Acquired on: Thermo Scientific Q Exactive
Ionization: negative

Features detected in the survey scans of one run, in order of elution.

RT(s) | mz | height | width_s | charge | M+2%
454 | 835.343 | 1.2e5 | 30 | - | -
454 | 837.506 | 1.2e5 | 27 | - | -
454 | 570.993 | 1.1e5 | 31 | - | -
454 | 514.661 | 1.1e5 | 27 | - | -
454 | 802.005 | 1.1e5 | 30 | - | -
454 | 462.324 | 1.1e5 | 10 | - | -
454 | 872.009 | 1.0e5 | 28 | - | -
454 | 356.483 | 1.0e5 | 26 | - | -
454 | 411.318 | 9.8e4 | 20 | - | -
454 | 874.672 | 9.7e4 | 24 | - | -
454 | 640.332 | 9.5e4 | 28 | - | -
454 | 541.495 | 9.5e4 | 30 | - | -
454 | 926.343 | 9.0e4 | 30 | - | -
454 | 479.326 | 8.9e4 | 28 | - | -
454 | 764.673 | 8.7e4 | 27 | - | -
454 | 605.662 | 8.6e4 | 26 | - | -
454 | 330.980 | 8.5e4 | 30 | - | -
454 | 731.001 | 8.4e4 | 27 | 3 | -
454 | 639.667 | 8.1e4 | 31 | - | -
454 | 355.485 | 7.8e4 | 16 | - | -
454 | 786.001 | 7.6e4 | 34 | - | -
454 | 927.009 | 7.6e4 | 37 | - | -
454 | 357.482 | 6.9e4 | 27 | - | -
454 | 555.322 | 6.8e4 | 26 | - | -
454 | 675.669 | 6.1e4 | 33 | - | -
454 | 600.490 | 5.9e4 | 58 | - | -
454 | 728.671 | 5.6e4 | 11 | - | -
454 | 764.007 | 5.5e4 | 13 | - | -
454 | 981.345 | 5.3e4 | 20 | - | -
454 | 916.509 | 5.2e4 | 23 | - | -
454 | 661.994 | 5.1e4 | 20 | - | -
454 | 511.999 | 4.8e4 | 24 | - | -
454 | 656.669 | 4.7e4 | 11 | - | -
454 | 697.662 | 4.3e4 | 7 | - | -
456 | 694.667 | 4.8e5 | 28 | 1 | -
456 | 411.983 | 4.6e5 | 30 | 1 | -
456 | 436.488 | 4.5e5 | 30 | - | -
456 | 410.985 | 4.4e5 | 28 | - | -
456 | 384.483 | 4.3e5 | 30 | - | -
456 | 302.981 | 4.2e5 | 28 | - | -
456 | 500.322 | 4.1e5 | 28 | - | -
456 | 695.999 | 4.0e5 | 28 | - | -
456 | 252.974 | 3.8e5 | 33 | - | -
456 | 437.486 | 3.8e5 | 28 | - | -
456 | 110.917 | 3.7e5 | 30 | - | -
456 | 146.967 | 3.5e5 | 30 | - | -
456 | 428.319 | 3.2e5 | 28 | - | -
456 | 836.009 | 2.9e5 | 30 | - | -
456 | 445.322 | 2.9e5 | 27 | - | -
456 | 352.989 | 2.8e5 | 30 | - | -
456 | 438.485 | 2.5e5 | 28 | - | -
456 | 552.659 | 2.5e5 | 27 | - | -
456 | 837.340 | 2.4e5 | 30 | - | -
456 | 326.487 | 2.2e5 | 33 | - | -
456 | 446.653 | 2.2e5 | 26 | - | -
456 | 836.675 | 2.2e5 | 28 | - | -
456 | 553.325 | 2.1e5 | 28 | - | -
456 | 839.005 | 2.0e5 | 31 | 3 | -
456 | 487.494 | 2.0e5 | 28 | - | -
456 | 277.478 | 1.9e5 | 28 | - | -
456 | 496.328 | 1.7e5 | 27 | - | -
456 | 944.011 | 1.7e5 | 11 | - | -
456 | 640.999 | 1.6e5 | 17 | - | -
456 | 159.085 | 1.6e5 | 26 | - | -
456 | 408.655 | 1.6e5 | 27 | - | -
456 | 307.974 | 1.5e5 | 28 | - | -
456 | 178.949 | 1.5e5 | 40 | - | -
456 | 766.004 | 1.4e5 | 9 | - | -
456 | 304.978 | 1.4e5 | 28 | - | -
456 | 222.077 | 1.3e5 | 7 | - | -
456 | 405.992 | 1.3e5 | 28 | - | -
456 | 660.663 | 1.3e5 | 19 | - | -
456 | 447.319 | 1.2e5 | 26 | - | -
456 | 838.505 | 1.2e5 | 9 | 1 | -
456 | 493.485 | 1.2e5 | 31 | - | -
456 | 642.996 | 1.1e5 | 24 | - | -
456 | 140.923 | 1.1e5 | 16 | - | -
456 | 840.669 | 1.1e5 | 19 | 3 | -
456 | 594.499 | 1.1e5 | 31 | - | -
456 | 360.977 | 1.1e5 | 31 | - | -
456 | 70.927 | 1.1e5 | 16 | - | -
456 | 946.008 | 1.0e5 | 30 | - | -
456 | 801.339 | 9.8e4 | 30 | - | -
456 | 678.330 | 9.5e4 | 24 | - | -
456 | 871.344 | 9.0e4 | 26 | - | -
456 | 606.994 | 8.8e4 | 6 | - | -
456 | 72.923 | 8.2e4 | 14 | - | -
456 | 942.013 | 8.1e4 | 33 | - | -
456 | 519.321 | 8.1e4 | 27 | - | -
456 | 195.890 | 8.0e4 | 14 | - | -
456 | 391.653 | 7.7e4 | 26 | - | -
456 | 129.940 | 7.4e4 | 33 | - | -
456 | 768.001 | 7.3e4 | 33 | - | -
456 | 661.329 | 7.1e4 | 33 | - | -
456 | 980.676 | 6.7e4 | 17 | - | -
456 | 943.512 | 6.7e4 | 17 | - | -
456 | 604.330 | 6.3e4 | 31 | - | -
456 | 483.320 | 5.9e4 | 34 | - | -
456 | 870.678 | 5.9e4 | 14 | - | -
456 | 875.338 | 5.6e4 | 30 | - | -
456 | 424.991 | 5.4e4 | 23 | - | -
456 | 464.486 | 5.1e4 | 11 | - | -
456 | 249.978 | 5.0e4 | 24 | - | -
456 | 572.989 | 4.9e4 | 16 | - | -
456 | 749.003 | 4.6e4 | 11 | - | -
456 | 593.500 | 4.6e4 | 14 | - | -
456 | 644.327 | 4.3e4 | 9 | - | -
457 | 445.987 | 2.7e5 | 30 | - | -
457 | 198.954 | 2.6e5 | 36 | - | -
457 | 158.082 | 2.4e5 | 10 | - | -
457 | 329.093 | 2.0e5 | 12 | - | -
457 | 785.668 | 1.4e5 | 27 | - | -
457 | 544.491 | 1.3e5 | 30 | - | -
457 | 409.321 | 1.2e5 | 30 | - | -
457 | 874.007 | 1.2e5 | 30 | - | -
457 | 642.330 | 1.0e5 | 28 | - | -
457 | 108.029 | 9.3e4 | 34 | - | -
457 | 927.675 | 8.2e4 | 26 | - | -
457 | 144.066 | 8.1e4 | 19 | - | -
457 | 607.660 | 7.7e4 | 23 | - | -
457 | 273.484 | 5.9e4 | 10 | - | -
458 | 258.921 | 1.9e5 | 37 | - | -
458 | 133.052 | 4.6e4 | 35 | - | -
460 | 77.015 | 2.9e5 | 52 | - | -
460 | 276.932 | 9.2e4 | 36 | - | -
460 | 182.002 | 6.5e4 | 41 | - | -
460 | 232.925 | 6.3e4 | 33 | - | -
460 | 237.003 | 5.8e4 | 54 | - | -
460 | 264.018 | 5.7e4 | 7 | - | -
460 | 157.062 | 5.7e4 | 6 | - | -
461 | 205.050 | 3.1e5 | 7 | - | -
461 | 312.908 | 1.3e5 | 38 | - | -
461 | 183.999 | 6.6e4 | 49 | - | -
461 | 200.931 | 5.1e4 | 44 | - | -
461 | 314.905 | 4.7e4 | 32 | - | -
461 | 198.934 | 4.6e4 | 9 | - | -
463 | 96.922 | 1.8e5 | 53 | - | -
463 | 144.869 | 1.3e5 | 27 | - | -
463 | 88.004 | 1.1e5 | 48 | - | -
463 | 252.942 | 1.1e5 | 32 | - | -
463 | 108.902 | 7.8e4 | 40 | - | -
463 | 286.912 | 7.7e4 | 6 | - | -
463 | 231.018 | 6.3e4 | 7 | - | -
463 | 365.011 | 6.2e4 | 9 | - | -
463 | 131.035 | 5.8e4 | 64 | - | -
463 | 174.964 | 5.4e4 | 6 | - | -
463 | 110.899 | 5.3e4 | 39 | - | -
463 | 148.864 | 4.9e4 | 13 | - | -
463 | 227.087 | 4.2e4 | 35 | - | -
464 | 146.867 | 1.4e5 | 19 | - | -
464 | 128.892 | 1.2e5 | 13 | - | -
464 | 130.889 | 1.1e5 | 13 | - | -
464 | 158.871 | 1.1e5 | 9 | - | -
464 | 132.886 | 4.3e4 | 10 | - | -
466 | 330.919 | 3.4e5 | 22 | 1 | 43
466 | 276.978 | 3.3e5 | 10 | - | -
466 | 130.957 | 1.7e5 | 80 | - | -
466 | 220.971 | 1.6e5 | 30 | - | -
466 | 144.045 | 1.6e5 | 33 | - | -
466 | 218.934 | 1.5e5 | 16 | - | -
466 | 151.062 | 1.3e5 | 23 | - | -
466 | 159.025 | 9.6e4 | 47 | - | -
466 | 236.064 | 8.0e4 | 42 | - | -
466 | 329.922 | 8.0e4 | 25 | - | -
466 | 222.968 | 6.3e4 | 19 | - | -
466 | 325.008 | 6.2e4 | 10 | - | -
466 | 145.050 | 5.9e4 | 121 | - | -
466 | 222.990 | 5.7e4 | 12 | - | -
467 | 173.004 | 4.6e5 | 59 | - | -
467 | 187.039 | 4.3e5 | 17 | - | -
467 | 155.911 | 3.7e5 | 12 | - | -
467 | 220.031 | 3.6e5 | 25 | - | -
467 | 195.088 | 3.4e5 | 9 | - | -
467 | 128.999 | 3.3e5 | 19 | - | -
467 | 287.034 | 3.1e5 | 10 | - | -
467 | 207.047 | 3.0e5 | 52 | - | -
467 | 96.970 | 2.9e5 | 89 | - | -
467 | 157.908 | 2.9e5 | 9 | - | -
467 | 130.996 | 2.7e5 | 17 | - | -
467 | 146.025 | 2.7e5 | 104 | - | -
467 | 134.047 | 2.6e5 | 158 | - | -
467 | 306.058 | 2.4e5 | 7 | - | -
467 | 233.045 | 2.4e5 | 14 | - | -
467 | 89.043 | 2.3e5 | 26 | - | -
467 | 329.081 | 2.1e5 | 7 | - | -
467 | 263.063 | 2.1e5 | 10 | - | -
467 | 323.011 | 1.6e5 | 13 | - | -
467 | 182.057 | 1.2e5 | 30 | - | -
467 | 98.967 | 1.2e5 | 86 | - | -
467 | 209.057 | 1.0e5 | 10 | - | -
467 | 118.969 | 9.0e4 | 84 | - | -
467 | 135.048 | 8.4e4 | 28 | - | -
467 | 375.114 | 8.4e4 | 12 | - | -
467 | 286.038 | 7.7e4 | 9 | - | -
467 | 275.981 | 7.5e4 | 12 | - | -
467 | 235.042 | 6.4e4 | 16 | - | -
467 | 223.038 | 6.4e4 | 22 | - | -
467 | 194.046 | 6.2e4 | 17 | - | -
467 | 291.013 | 6.2e4 | 12 | - | -
467 | 159.905 | 5.9e4 | 9 | - | -
467 | 231.065 | 5.8e4 | 9 | - | -
467 | 162.019 | 5.6e4 | 118 | - | -
467 | 168.044 | 5.5e4 | 9 | - | -
467 | 321.102 | 5.5e4 | 7 | - | -
467 | 300.968 | 5.4e4 | 17 | - | -
467 | 110.025 | 5.3e4 | 19 | - | -
467 | 242.078 | 5.3e4 | 26 | - | -
467 | 265.060 | 5.2e4 | 10 | - | -
467 | 371.105 | 5.0e4 | 22 | - | -
467 | 328.085 | 4.8e4 | 9 | - | -
467 | 137.986 | 4.8e4 | 25 | - | -
467 | 242.103 | 4.7e4 | 19 | - | -
467 | 277.978 | 4.6e4 | 10 | - | -
467 | 112.040 | 4.6e4 | 114 | - | -
467 | 303.083 | 4.5e4 | 6 | - | -
469 | 223.029 | 3.0e5 | 19 | - | -
469 | 225.026 | 3.0e5 | 17 | - | -
469 | 121.032 | 2.6e5 | 26 | - | -
469 | 199.170 | 2.5e5 | 153 | - | -
469 | 188.023 | 2.2e5 | 16 | - | -
469 | 116.972 | 2.1e5 | 86 | - | -
469 | 175.001 | 1.6e5 | 53 | - | -
469 | 227.023 | 1.1e5 | 16 | 1 | -
469 | 186.041 | 7.9e4 | 10 | - | -
469 | 213.052 | 7.6e4 | 25 | - | -
469 | 135.031 | 5.7e4 | 9 | - | -
469 | 265.037 | 5.7e4 | 9 | - | -
469 | 217.062 | 5.0e4 | 28 | - | -
469 | 213.017 | 4.9e4 | 20 | - | -
469 | 111.031 | 4.5e4 | 35 | - | -
469 | 154.881 | 4.3e4 | 38 | - | -
470 | 302.066 | 1.8e5 | 9 | - | -
470 | 189.036 | 1.4e5 | 16 | - | -
470 | 117.038 | 9.3e4 | 26 | - | -
470 | 89.035 | 8.5e4 | 22 | - | -
470 | 122.025 | 6.4e4 | 90 | - | -
470 | 304.063 | 5.6e4 | 9 | - | -
470 | 120.045 | 5.4e4 | 39 | - | -
470 | 153.059 | 5.1e4 | 22 | - | -
470 | 282.109 | 5.0e4 | 7 | - | -
470 | 318.086 | 4.8e4 | 7 | - | -
470 | 326.110 | 4.8e4 | 6 | - | -
470 | 168.030 | 4.7e4 | 14 | - | -
470 | 226.014 | 4.3e4 | 22 | - | -
471 | 74.024 | 4.4e5 | 29 | - | -
471 | 143.107 | 4.2e5 | 326 | - | -
471 | 115.076 | 3.5e5 | 217 | - | -
471 | 329.152 | 3.0e5 | 23 | 1 | -
471 | 105.038 | 2.3e5 | 46 | - | -
471 | 123.048 | 1.8e5 | 56 | - | -
471 | 261.067 | 1.7e5 | 32 | - | -
471 | 171.832 | 1.7e5 | 23 | - | -
471 | 138.056 | 1.5e5 | 19 | - | -
471 | 150.886 | 1.3e5 | 48 | - | -
471 | 152.883 | 1.2e5 | 44 | - | -
471 | 165.019 | 8.1e4 | 93 | - | -
471 | 103.022 | 7.3e4 | 51 | - | -
471 | 282.985 | 7.2e4 | 23 | - | -
471 | 152.035 | 7.0e4 | 114 | - | -
471 | 145.040 | 6.3e4 | 79 | - | -
471 | 186.958 | 5.8e4 | 20 | - | -
471 | 188.955 | 5.5e4 | 20 | - | -
471 | 173.093 | 5.5e4 | 14 | - | -
471 | 246.913 | 5.3e4 | 17 | - | -
471 | 136.893 | 5.0e4 | 44 | - | -
471 | 217.030 | 4.9e4 | 25 | - | -
471 | 156.066 | 4.7e4 | 23 | - | -
471 | 220.929 | 4.7e4 | 20 | - | -
471 | 317.058 | 4.6e4 | 19 | - | -
471 | 340.943 | 4.4e4 | 23 | - | -
471 | 216.078 | 4.3e4 | 33 | - | -
471 | 280.987 | 4.3e4 | 23 | - | -
473 | 97.965 | 6.4e4 | 30 | - | -
474 | 138.019 | 3.3e5 | 93 | 1 | -
474 | 86.025 | 1.6e5 | 122 | - | -
474 | 134.036 | 1.5e5 | 57 | - | -
474 | 118.030 | 9.5e4 | 117 | - | -
474 | 183.069 | 7.9e4 | 48 | - | -
474 | 156.018 | 7.0e4 | 31 | - | -
474 | 319.056 | 6.1e4 | 20 | - | -
474 | 210.842 | 5.0e4 | 41 | - | -
474 | 108.045 | 4.9e4 | 25 | - | -
474 | 208.845 | 4.7e4 | 36 | - | -
474 | 252.045 | 4.5e4 | 28 | - | -
474 | 297.014 | 4.4e4 | 23 | - | -
476 | 87.045 | 3.5e5 | 129 | - | -
476 | 122.061 | 6.9e4 | 19 | - | -
476 | 250.048 | 6.5e4 | 28 | - | -
476 | 310.973 | 5.7e4 | 36 | - | -
477 | 169.834 | 4.1e5 | 26 | - | -
477 | 171.139 | 3.3e5 | 332 | - | -
477 | 98.025 | 1.6e5 | 116 | - | -
477 | 139.984 | 1.2e5 | 7 | - | -
477 | 173.829 | 7.4e4 | 23 | - | -
477 | 171.830 | 7.3e4 | 29 | - | -
477 | 293.028 | 6.7e4 | 44 | - | -
477 | 156.005 | 5.9e4 | 115 | - | -
477 | 204.046 | 5.8e4 | 48 | - | -
477 | 231.062 | 5.4e4 | 16 | - | -
479 | 101.061 | 4.4e5 | 132 | 1 | -
479 | 219.141 | 1.1e5 | 22 | - | -
479 | 143.071 | 9.8e4 | 89 | - | -
479 | 141.055 | 5.0e4 | 104 | - | -
480 | 289.102 | 2.4e5 | 12 | 1 | -
480 | 377.081 | 2.2e5 | 12 | 1 | -
480 | 440.077 | 2.0e5 | 12 | 1 | -
480 | 413.058 | 1.5e5 | 12 | 1 | 38
480 | 252.978 | 1.2e5 | 38 | - | -
480 | 219.175 | 1.1e5 | 127 | - | -
480 | 209.934 | 7.7e4 | 41 | - | -
482 | 250.981 | 3.1e5 | 42 | - | -
482 | 192.049 | 1.7e5 | 12 | - | -
482 | 255.114 | 1.2e5 | 12 | - | -
482 | 391.050 | 1.1e5 | 12 | - | -
482 | 95.980 | 1.1e5 | 79 | - | -
482 | 174.056 | 9.3e4 | 12 | - | -
482 | 87.027 | 5.6e4 | 12 | - | -
482 | 190.039 | 4.7e4 | 42 | - | -
482 | 413.032 | 4.5e4 | 13 | - | -
482 | 435.040 | 4.3e4 | 9 | - | -
483 | 270.798 | 4.3e4 | 39 | - | -
485 | 235.072 | 3.4e5 | 9 | 1 | -
485 | 210.931 | 3.1e5 | 54 | - | -
485 | 245.053 | 7.5e4 | 42 | - | -
486 | 268.801 | 5.8e4 | 52 | - | -
487 | 245.060 | 1.6e5 | 10 | - | -
487 | 253.033 | 5.3e4 | 39 | - | -
487 | 248.973 | 5.2e4 | 121 | - | -
489 | 96.977 | 7.1e4 | 79 | - | -
489 | 311.104 | 6.6e4 | 15 | - | -
489 | 196.073 | 5.2e4 | 114 | - | -
490 | 255.089 | 1.9e5 | 9 | - | -
490 | 193.013 | 1.0e5 | 10 | - | -
490 | 141.070 | 5.1e4 | 28 | - | -
492 | 411.107 | 2.2e5 | 9 | 1 | 28
492 | 435.152 | 1.8e5 | 10 | 1 | -
492 | 375.131 | 1.5e5 | 9 | 1 | -
492 | 79.939 | 6.3e4 | 10 | - | -
492 | 114.031 | 5.5e4 | 9 | - | -
492 | 438.126 | 4.4e4 | 7 | - | -
493 | 85.999 | 1.5e5 | 90 | - | -
493 | 156.001 | 1.2e5 | 152 | - | -
493 | 359.151 | 6.3e4 | 10 | - | -
493 | 200.023 | 5.7e4 | 18 | - | -
493 | 166.993 | 4.4e4 | 114 | - | -
499 | 235.953 | 2.7e5 | 71 | - | -
499 | 281.108 | 8.6e4 | 18 | - | -
499 | 112.015 | 6.4e4 | 90 | - | -
499 | 141.070 | 5.7e4 | 25 | - | -
501 | 224.803 | 1.2e5 | 67 | - | -
501 | 286.912 | 8.8e4 | 42 | - | -
501 | 199.059 | 5.8e4 | 26 | - | -
501 | 218.053 | 4.8e4 | 22 | - | -
501 | 597.183 | 4.3e4 | 15 | - | -
502 | 278.000 | 1.2e5 | 74 | - | -
502 | 187.087 | 5.0e4 | 6 | - | -
503 | 244.109 | 1.7e5 | 9 | - | -
505 | 163.082 | 1.3e5 | 26 | - | -
505 | 183.092 | 4.7e4 | 12 | - | -
505 | 232.924 | 4.6e4 | 54 | - | -
506 | 171.066 | 4.8e4 | 91 | - | -
509 | 176.983 | 5.4e4 | 54 | - | -
511 | 106.041 | 3.6e5 | 112 | - | -
511 | 174.036 | 1.9e5 | 16 | - | -
511 | 156.998 | 9.5e4 | 122 | - | -
511 | 176.033 | 5.5e4 | 18 | - | -
514 | 137.892 | 1.0e5 | 86 | - | -
517 | 198.892 | 5.0e4 | 50 | - | -
518 | 259.113 | 1.2e5 | 16 | - | -
518 | 196.994 | 1.2e5 | 87 | - | -
518 | 172.088 | 5.7e4 | 12 | - | -
520 | 226.801 | 5.4e4 | 67 | - | -
520 | 235.068 | 4.3e4 | 12 | - | -
521 | 88.997 | 1.2e5 | 23 | - | -
521 | 89.051 | 5.3e4 | 13 | - | -
521 | 231.018 | 5.2e4 | 15 | - | -
523 | 313.098 | 8.2e4 | 12 | - | -
524 | 135.895 | 3.3e5 | 94 | 1 | -
524 | 186.103 | 3.3e5 | 121 | - | -
524 | 177.905 | 4.3e4 | 71 | - | -
525 | 194.906 | 3.0e5 | 72 | - | -
525 | 176.002 | 1.8e5 | 16 | - | -
525 | 132.900 | 1.6e5 | 90 | - | -
525 | 229.072 | 6.8e4 | 10 | - | -
527 | 153.103 | 2.5e5 | 10 | 1 | -
527 | 185.043 | 1.0e5 | 10 | - | -
527 | 201.057 | 5.1e4 | 10 | - | -
530 | 336.135 | 1.5e5 | 13 | 1 | -
530 | 236.953 | 9.2e4 | 80 | - | -
531 | 289.102 | 8.8e4 | 15 | - | -
531 | 192.049 | 7.3e4 | 15 | - | -
531 | 391.050 | 4.9e4 | 15 | - | -
533 | 377.081 | 5.5e4 | 15 | - | -
533 | 174.056 | 5.3e4 | 16 | - | -
533 | 156.965 | 4.7e4 | 44 | - | -
534 | 249.052 | 9.0e4 | 10 | - | -
534 | 206.046 | 5.1e4 | 13 | - | -
536 | 84.045 | 5.9e4 | 16 | - | -
536 | 180.926 | 4.6e4 | 41 | - | -
537 | 128.035 | 2.6e5 | 16 | - | -
